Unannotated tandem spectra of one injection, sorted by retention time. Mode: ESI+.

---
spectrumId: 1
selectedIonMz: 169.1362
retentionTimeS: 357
m_z: [126.0981, 121.0757, 115.0612, 124.0902, 104.0542, 134.0792, 121.0054]
h: [100, 44, 43, 36, 33, 30, 20]

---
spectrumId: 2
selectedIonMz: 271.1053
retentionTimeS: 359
m_z: [130.0670, 269.1225, 100.0398, 255.1150, 195.0846, 133.0475, 117.0616, 254.1134, 103.0521, 121.0911, 134.0677, 111.0372, 131.0889, 112.0921, 93.0632, 109.0992, 105.0816, 128.0531, 94.0556, 109.0075, 202.1110, 122.0543, 119.0077, 116.0462, 102.9041, 104.0450, 182.0838, 253.9862]
h: [100, 69, 59, 48, 45, 44, 39, 37, 34, 33, 33, 30, 29, 29, 28, 28, 26, 24, 24, 24, 22, 21, 20, 19, 18, 15, 14, 9]

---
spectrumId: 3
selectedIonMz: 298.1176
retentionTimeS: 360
m_z: [284.1031, 130.0644, 103.0499, 253.0894, 282.1141, 264.0952, 122.0631, 121.0561, 281.1260, 115.0523, 296.2743, 182.0874, 104.0475, 145.0715, 129.0568, 123.1114, 195.1167, 279.1349, 154.0583, 97.0237, 108.0533, 144.0628, 263.1149, 140.9279, 156.0445, 256.1102, 138.0669, 259.0468]
h: [100, 92, 69, 65, 58, 42, 39, 36, 34, 33, 33, 31, 29, 29, 28, 26, 26, 24, 23, 20, 19, 19, 19, 19, 18, 18, 18, 18]

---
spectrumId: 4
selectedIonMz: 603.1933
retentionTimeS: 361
m_z: [407.0768, 408.0749, 379.0942, 361.0704, 575.1918, 380.0715, 381.0916, 358.1312, 576.2034, 375.1445, 420.1156, 405.0922, 465.1793, 289.0963, 364.0991, 310.0444, 359.0780, 327.1575, 448.1072, 268.1066, 378.0945, 585.2705, 362.1051, 455.2880]
h: [100, 26, 24, 18, 15, 14, 10, 10, 9, 8, 8, 6, 5, 5, 5, 5, 5, 5, 4, 4, 4, 4, 4, 4]

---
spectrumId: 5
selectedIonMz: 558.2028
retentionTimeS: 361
m_z: [362.0715, 332.0987, 380.0921, 284.1034, 271.1256, 310.0840, 381.0880, 331.0872, 311.0770, 363.0731, 383.0756, 463.1830, 335.1367, 319.1008, 270.0499, 336.0908, 309.1002, 334.0926, 361.0611, 469.1900, 556.2199, 291.1191, 331.9120, 283.1125, 296.1668, 265.0576, 120.0831, 125.0708]
h: [100, 75, 49, 43, 42, 42, 36, 34, 34, 33, 33, 32, 32, 29, 29, 29, 28, 28, 27, 27, 27, 26, 26, 25, 25, 24, 23, 23]

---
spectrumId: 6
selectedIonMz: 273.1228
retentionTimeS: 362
m_z: [273.1231, 255.1158, 115.0543, 130.0628, 182.0828, 106.0608, 96.0404, 183.0840, 117.0481, 134.0620, 256.1288, 110.0591, 123.0895, 95.0156, 242.7951, 195.0978, 271.1329, 128.0626, 133.0712, 193.1075, 113.1127, 119.0503, 143.0727, 170.8283, 155.0629, 145.0757, 198.0090, 102.0402]
h: [100, 11, 7, 4, 4, 4, 3, 2, 2, 2, 2, 2, 2, 1, 1, 1, 1, 1, 1, 1, 1, 1, 1, 1, 1, 1, 1, 1]

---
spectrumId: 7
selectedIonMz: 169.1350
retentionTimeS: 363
m_z: [123.0946, 107.0580, 93.0383, 121.0763, 92.0458, 109.0827, 118.0607, 102.0560, 124.1050, 123.8902, 150.8923]
h: [100, 64, 38, 35, 32, 32, 31, 29, 26, 17, 8]

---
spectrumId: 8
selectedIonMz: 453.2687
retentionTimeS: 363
m_z: [113.0719, 435.2242, 437.1634, 436.1590, 96.0392, 451.1800, 114.0752, 227.1373, 94.0263, 291.0758, 434.1661, 417.1950, 97.0690, 320.1328, 327.1502, 361.2029, 389.2542, 86.0915, 99.0753, 266.0896, 349.0784, 98.0552, 125.1145, 136.0655, 330.1464, 126.1320, 126.0342, 274.0961]
h: [100, 26, 21, 17, 16, 16, 14, 14, 11, 11, 11, 10, 10, 10, 9, 9, 8, 8, 8, 8, 8, 7, 7, 7, 7, 7, 6, 6]

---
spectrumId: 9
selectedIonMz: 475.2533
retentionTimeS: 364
m_z: [91.0503, 120.0812, 249.1338, 113.0684, 114.0789, 103.0499, 290.1427, 473.1958, 146.0545, 130.0353, 133.0472, 144.0813, 472.2062, 124.1120, 90.9418, 375.0182, 250.1118, 352.0761, 393.2126, 403.1142, 129.0423, 317.1603, 378.1280, 277.0280, 294.1205, 121.0706, 122.0650, 128.0431]
h: [100, 96, 55, 51, 44, 29, 26, 24, 22, 16, 16, 13, 13, 12, 12, 12, 12, 12, 12, 12, 12, 12, 12, 11, 11, 11, 11, 11]

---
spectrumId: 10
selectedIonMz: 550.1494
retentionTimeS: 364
m_z: [323.1163, 274.1321, 463.1097, 367.0730, 305.1000, 393.1176, 284.1090, 317.0959, 130.0608, 328.0948, 322.0964, 107.0762, 325.1272, 327.1258, 277.0228, 268.1201, 507.1969, 382.1374, 266.0890, 297.1710, 302.1602, 321.0951, 287.1343, 316.1414, 531.2047, 341.0699, 306.1355, 462.1070]
h: [100, 26, 24, 23, 23, 23, 21, 19, 18, 18, 17, 16, 15, 15, 15, 14, 14, 13, 13, 13, 13, 13, 13, 13, 13, 12, 12, 11]

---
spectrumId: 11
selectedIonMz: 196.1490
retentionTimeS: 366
m_z: [98.0573, 124.1104, 122.0702, 100.0712, 97.0348, 141.1398, 121.0683, 137.1034, 94.0613, 108.0613, 107.0716, 125.1193, 109.0767, 154.0716, 95.0558, 135.0909, 123.0751, 169.1326, 99.0793]
h: [100, 39, 25, 21, 12, 11, 10, 8, 8, 7, 6, 5, 5, 5, 5, 5, 4, 4, 4]

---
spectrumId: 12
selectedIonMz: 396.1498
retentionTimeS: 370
m_z: [396.1555, 394.1920, 376.1506, 130.0735, 164.1055, 105.0662, 288.0922, 136.0788, 302.1028, 377.1573, 276.1166, 256.0588, 262.0655, 280.1069, 294.0633, 364.1363, 162.0672, 313.0728, 102.0378, 317.9290, 359.1570, 329.1153, 334.0638, 133.0715, 142.1445, 272.0857, 337.1302, 349.1147]
h: [100, 22, 17, 15, 15, 11, 11, 11, 10, 10, 10, 9, 9, 9, 9, 9, 8, 8, 8, 8, 8, 8, 8, 7, 7, 7, 7, 7]

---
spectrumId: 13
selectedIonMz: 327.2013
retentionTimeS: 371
m_z: [325.1551, 309.1398, 308.1233, 122.1288, 144.0796, 135.0896, 124.1090, 125.1189, 310.1200, 112.0329, 294.1270, 91.0456, 264.1501, 305.1303, 300.1168, 126.0264, 148.0971, 94.0701, 98.0937, 183.0827, 128.0488, 262.0905, 324.1050, 283.1371, 290.1107, 105.0516, 100.0699, 102.0394]
h: [100, 79, 32, 30, 30, 30, 29, 29, 28, 28, 28, 26, 26, 26, 25, 24, 24, 24, 24, 23, 22, 22, 22, 22, 22, 21, 20, 20]

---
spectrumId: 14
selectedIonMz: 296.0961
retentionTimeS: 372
m_z: [253.1017, 280.1466, 144.0439, 109.0565, 115.0500, 255.1217, 281.0993, 124.0801, 278.0933, 113.0249, 93.0409, 130.0835, 120.0785, 156.0391, 268.1001, 92.0563, 103.0619, 114.0272, 117.0400, 138.1119, 122.0773, 119.0469, 146.0283, 279.1010, 119.1022, 162.0954, 134.0739, 96.0407]
h: [100, 72, 68, 60, 60, 58, 52, 49, 48, 47, 45, 42, 42, 40, 38, 37, 37, 37, 36, 35, 35, 33, 30, 30, 30, 30, 29, 28]

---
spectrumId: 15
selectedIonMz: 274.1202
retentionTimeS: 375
m_z: [130.0667, 255.1152, 103.0530, 115.0521, 131.0656, 272.1048, 256.1192, 102.0438, 272.1793, 116.0552, 257.1047, 104.0498, 126.0421, 117.0556, 185.0594, 134.0672, 122.0701, 182.0883, 92.0526, 154.0617, 112.0747, 120.0757, 106.0632, 258.0169]
h: [100, 57, 40, 26, 11, 10, 9, 7, 7, 5, 5, 5, 5, 5, 5, 5, 4, 4, 4, 4, 4, 4, 4, 4]

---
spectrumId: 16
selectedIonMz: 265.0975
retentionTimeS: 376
m_z: [263.1039, 110.0793, 103.0558, 115.0366, 136.0188, 123.1048, 91.0474, 92.0530, 98.0034, 131.0864, 96.0417, 210.8560, 252.8969, 106.0343, 111.0095, 116.0557, 246.0976, 118.0593, 140.0626, 117.0518, 260.9323, 94.9310, 263.2357, 95.9715, 109.0609, 122.0683, 209.2157, 108.0491]
h: [100, 67, 62, 52, 48, 44, 43, 40, 40, 40, 38, 34, 34, 32, 30, 29, 29, 26, 20, 19, 18, 13, 10, 9, 9, 9, 6, 6]

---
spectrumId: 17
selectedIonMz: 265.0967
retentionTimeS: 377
m_z: [121.0648, 103.0510, 109.0720, 106.0789, 119.0291, 120.0780, 204.1050, 144.0836, 136.0734, 104.0504, 263.0832, 116.0667, 134.0772, 102.0400, 249.1059, 105.0347, 130.0862, 253.7173, 118.0633, 218.0799]
h: [100, 52, 22, 22, 22, 22, 21, 20, 19, 18, 18, 18, 17, 17, 16, 13, 13, 9, 7, 6]

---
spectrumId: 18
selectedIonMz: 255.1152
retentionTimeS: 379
m_z: [121.0737, 99.0236, 102.0829, 109.0784, 126.0300, 107.0510, 152.0187, 103.0459, 119.0723, 94.0582, 128.0553, 117.0886, 98.0026, 127.0241, 141.0660, 123.0825, 127.1095, 165.0679, 98.0598, 108.0462, 121.0040, 124.0183, 153.1154, 155.0583, 140.0475, 110.0664, 209.0954, 113.0285]
h: [100, 77, 75, 75, 71, 66, 57, 54, 54, 53, 51, 48, 46, 44, 43, 42, 41, 41, 39, 38, 36, 36, 31, 29, 25, 22, 22, 16]

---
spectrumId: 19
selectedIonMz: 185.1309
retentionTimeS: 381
m_z: [112.1096, 117.0559, 114.0869, 113.0316, 146.0788, 91.0535, 105.0779, 97.0679, 102.0421, 113.1115, 132.0572, 98.0004, 121.0675, 116.0548, 141.0498, 111.0835, 123.1015, 108.0608, 99.0415, 115.0602, 140.0516, 127.0914, 137.1137, 124.0124, 101.9698, 125.0231]
h: [100, 38, 35, 33, 23, 17, 17, 16, 16, 16, 16, 15, 15, 14, 14, 14, 14, 13, 13, 13, 13, 11, 10, 9, 8, 6]

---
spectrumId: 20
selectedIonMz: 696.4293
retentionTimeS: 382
m_z: [453.2714, 454.2741, 227.1473, 181.1354, 153.1396, 455.2733]
h: [100, 33, 15, 10, 7, 5]

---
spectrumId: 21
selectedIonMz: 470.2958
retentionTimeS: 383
m_z: [130.0644, 114.0831, 131.0699, 227.1400, 153.1389, 124.1140]
h: [100, 18, 13, 12, 12, 7]

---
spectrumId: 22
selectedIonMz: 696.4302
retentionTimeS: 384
m_z: [453.2716, 454.2741, 227.1482, 181.1365, 153.1391, 455.2763]
h: [100, 36, 22, 12, 10, 5]

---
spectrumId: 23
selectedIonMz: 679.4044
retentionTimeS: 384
m_z: [453.2701, 454.2785, 452.0632, 338.1482, 470.1132, 227.1394, 456.1386, 360.2707, 136.1017, 664.4566, 354.0302, 421.2688, 430.1026, 457.2081, 281.0567, 126.1271, 388.0477, 503.0624, 403.1590, 345.1441, 439.2166, 657.1179, 124.1283, 291.1043, 331.0151, 290.1510, 455.1528, 677.2502]
h: [100, 20, 15, 13, 11, 11, 10, 9, 9, 9, 9, 9, 8, 8, 8, 8, 8, 7, 7, 7, 7, 7, 7, 7, 6, 6, 6, 6]

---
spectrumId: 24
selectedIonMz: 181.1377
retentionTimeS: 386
m_z: [121.0597, 103.0494, 111.0907, 94.0611, 122.0667, 102.0521, 108.0705, 114.0475, 110.0536, 115.0609, 96.0513, 116.0510, 113.9587, 118.0451, 58.0340, 97.0414, 91.0487, 128.0424, 140.0526, 165.0703, 117.0058, 115.1332, 95.0684]
h: [100, 91, 36, 31, 28, 26, 25, 24, 22, 22, 21, 17, 16, 16, 14, 14, 13, 13, 12, 12, 9, 7, 7]

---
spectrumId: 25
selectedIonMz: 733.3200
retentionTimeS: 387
m_z: [506.1828, 507.1877, 524.1915, 508.1957, 299.0696, 525.1951, 548.2222, 322.0858, 281.0585, 341.0659, 505.1906, 463.1482, 504.1670, 366.1060, 549.2090]
h: [100, 84, 24, 21, 20, 13, 12, 11, 8, 8, 7, 7, 5, 5, 5]

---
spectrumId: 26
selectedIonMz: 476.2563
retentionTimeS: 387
m_z: [249.1201, 130.0389, 250.1159, 290.1453, 91.0510, 474.1986, 113.0063, 291.1491, 280.1205, 122.0652, 459.1313, 368.1280, 253.1986, 300.1267, 428.0911, 415.2068, 441.1452, 282.0771, 120.1152, 301.0996, 333.1172, 344.0107, 134.0892, 458.1895, 136.0748, 309.0936, 360.0567, 363.2151]
h: [100, 29, 27, 20, 16, 9, 7, 6, 6, 5, 5, 5, 5, 5, 5, 5, 5, 4, 4, 4, 4, 4, 4, 4, 4, 4, 4, 4]

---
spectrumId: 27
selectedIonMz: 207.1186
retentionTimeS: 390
m_z: [121.0730, 94.0270, 105.0676, 96.0415, 93.0447, 117.0570, 123.0832, 92.0550, 153.0897, 95.0508, 111.0500, 131.0728, 137.1127, 152.0754, 104.0538, 115.1006, 91.0533, 106.0555, 164.1140, 150.1137, 94.9238, 103.9742, 130.0492]
h: [100, 60, 31, 21, 18, 14, 13, 13, 12, 12, 12, 11, 11, 10, 10, 9, 8, 8, 8, 6, 5, 5, 4]

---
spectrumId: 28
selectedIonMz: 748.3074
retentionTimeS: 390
m_z: [506.1797, 299.0758, 521.2256, 487.1609, 507.1789, 522.1813, 523.1873, 748.3089, 730.3011, 443.0954, 505.1746, 528.1925, 746.2961, 504.1744, 525.1896, 524.1689, 296.0869, 508.2019, 539.2442, 277.1149, 297.0759, 488.1518, 503.1778, 322.0883, 392.0895, 529.3534, 270.1247, 489.1794]
h: [100, 79, 78, 74, 64, 64, 61, 59, 38, 36, 32, 32, 32, 31, 31, 31, 29, 29, 28, 28, 26, 26, 23, 22, 21, 21, 17, 17]

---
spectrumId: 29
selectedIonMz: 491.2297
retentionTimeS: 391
m_z: [265.1130, 266.1020, 263.1288, 267.1130, 489.1797, 264.0938, 120.0785, 131.0657, 270.0463, 303.1326, 123.0722, 445.1176, 290.1401, 474.2877, 122.0636, 344.1333, 474.1919, 475.1138, 289.1138, 305.0760, 426.1363, 268.1032, 424.3332, 446.2789, 306.1675, 261.1146, 325.1827, 462.1367]
h: [100, 45, 30, 29, 27, 18, 16, 13, 12, 11, 11, 11, 10, 10, 10, 10, 10, 10, 10, 10, 10, 10, 10, 10, 9, 9, 9, 9]

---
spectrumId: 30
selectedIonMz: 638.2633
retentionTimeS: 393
m_z: [412.1325, 352.1061, 415.1509, 371.1334, 316.0804, 284.1446, 341.0784, 339.0885, 506.1920, 340.0843, 455.1606, 508.2102, 298.0699, 317.0887, 398.1290, 353.0858, 525.1872, 321.0774, 413.1588, 350.0922, 411.1043, 524.1816, 342.2483, 410.1160, 475.2494, 370.1131, 556.1283, 297.1728]
h: [100, 84, 84, 61, 57, 54, 54, 49, 44, 43, 42, 38, 34, 32, 32, 31, 31, 31, 29, 28, 28, 28, 27, 26, 26, 26, 26, 25]

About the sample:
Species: Bacillus subtilis
Acquired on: micrOTOF-Q II
Material: bacterial culture extract
Extract: ethyl acetate
Medium: A1 liquid medium
Insecticidal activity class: C
Method: C18 reverse phase, ESI positive, micrOTOF-Q II
Project: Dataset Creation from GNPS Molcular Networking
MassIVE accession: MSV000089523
